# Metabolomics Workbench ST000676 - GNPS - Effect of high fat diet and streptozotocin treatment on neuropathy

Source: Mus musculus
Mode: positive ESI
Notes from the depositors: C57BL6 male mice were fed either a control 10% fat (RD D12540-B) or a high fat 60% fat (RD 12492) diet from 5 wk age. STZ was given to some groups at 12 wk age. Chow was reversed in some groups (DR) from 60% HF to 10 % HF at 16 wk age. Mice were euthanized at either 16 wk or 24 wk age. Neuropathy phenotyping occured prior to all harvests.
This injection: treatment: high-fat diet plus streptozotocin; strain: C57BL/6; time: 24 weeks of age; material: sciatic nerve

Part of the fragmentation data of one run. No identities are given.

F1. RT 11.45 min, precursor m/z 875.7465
Mass	I(rel)
263.2358	2
574.4907	2
575.5026	57
576.5059	100
577.5178	36
578.5212	63
593.5876	2
601.5182	39
602.5224	81
603.5342	13
604.5361	27
619.6027	2
690.6450	18
840.7510	3
858.7608	22
872.9915	4

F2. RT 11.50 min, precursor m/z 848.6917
Mass	I(rel)
549.4864	44
549.5569	16
551.5018	32
575.5024	100
575.5745	10
576.5047	3
577.5169	43
603.5333	10
831.7419	5
846.0491	2

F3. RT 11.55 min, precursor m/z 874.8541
Mass	I(rel)
184.0722	2
263.2357	3
265.2523	2
573.4851	3
574.4883	2
575.5018	100
575.5740	3
576.5054	5
577.5172	74
601.5173	86
602.5219	2
603.5325	33
689.6437	21
839.7474	3
857.7574	21
871.9865	3

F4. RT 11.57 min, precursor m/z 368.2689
Mass	I(rel)
88.1121	100
89.1161	50
90.1171	8
102.0896	3
199.9673	2
280.1693	2
323.3113	2
351.2492	4
368.2679	53

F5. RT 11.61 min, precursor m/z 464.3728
Mass	I(rel)
59.0612	2
74.0975	72
88.1099	7
102.1303	3
149.0208	2
343.0082	4
376.3613	6
431.0872	9
447.1314	4
447.1717	6
447.3581	8
464.3675	100

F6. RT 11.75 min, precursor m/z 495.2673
Mass	I(rel)
102.1259	2
278.2169	3
301.1401	6
406.3962	2
407.4027	3
413.2650	100
477.2301	8
495.2636	28

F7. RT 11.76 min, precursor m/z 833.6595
Mass	I(rel)
184.0715	1
548.4821	1
551.5118	3
562.5196	1
574.5038	1
576.5081	1
577.5057	1
577.5292	1
605.5521	1
648.5990	3
650.5673	1
650.5955	1
692.6464	1
718.6842	2
746.5146	1
746.5833	1
773.5294	1
774.5190	1
774.5723	4
775.5733	1
815.6524	1
833.6625	100

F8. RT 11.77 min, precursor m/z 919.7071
Mass	I(rel)
59.0625	2
88.1123	1
603.5338	1
604.5405	2
605.5543	1
606.5446	1
613.8853	1
614.8973	1
618.5612	1
619.5486	1
620.5587	3
832.5682	1
832.5985	3
837.6824	2
856.5118	1
859.5915	1
902.7457	1
919.7167	100

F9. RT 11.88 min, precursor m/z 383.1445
Mass	I(rel)
301.1405	100
383.1444	10

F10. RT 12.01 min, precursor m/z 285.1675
Mass	I(rel)
88.1135	4
123.1123	2
142.0852	6
155.0328	19
165.0023	6
173.0399	2
181.0098	9
200.9669	3
201.0802	2
201.1358	2
203.1017	3
225.0445	2
225.0547	7
226.9951	22
229.1055	14
249.1810	4
267.2213	2
267.2638	3
268.1182	3
268.1450	3
268.1989	8
285.1672	100

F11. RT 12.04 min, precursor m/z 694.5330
Mass	I(rel)
414.2706	6
415.2644	4
415.2899	4
416.2722	3
579.5310	100
694.5357	29

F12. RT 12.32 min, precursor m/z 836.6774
Mass	I(rel)
184.0709	6
537.4849	41
549.4836	16
551.5001	20
563.5050	100
565.5184	16
577.5182	47
591.5333	11
651.5318	44
653.6006	44
749.4902	9
776.5892	9
777.5963	94
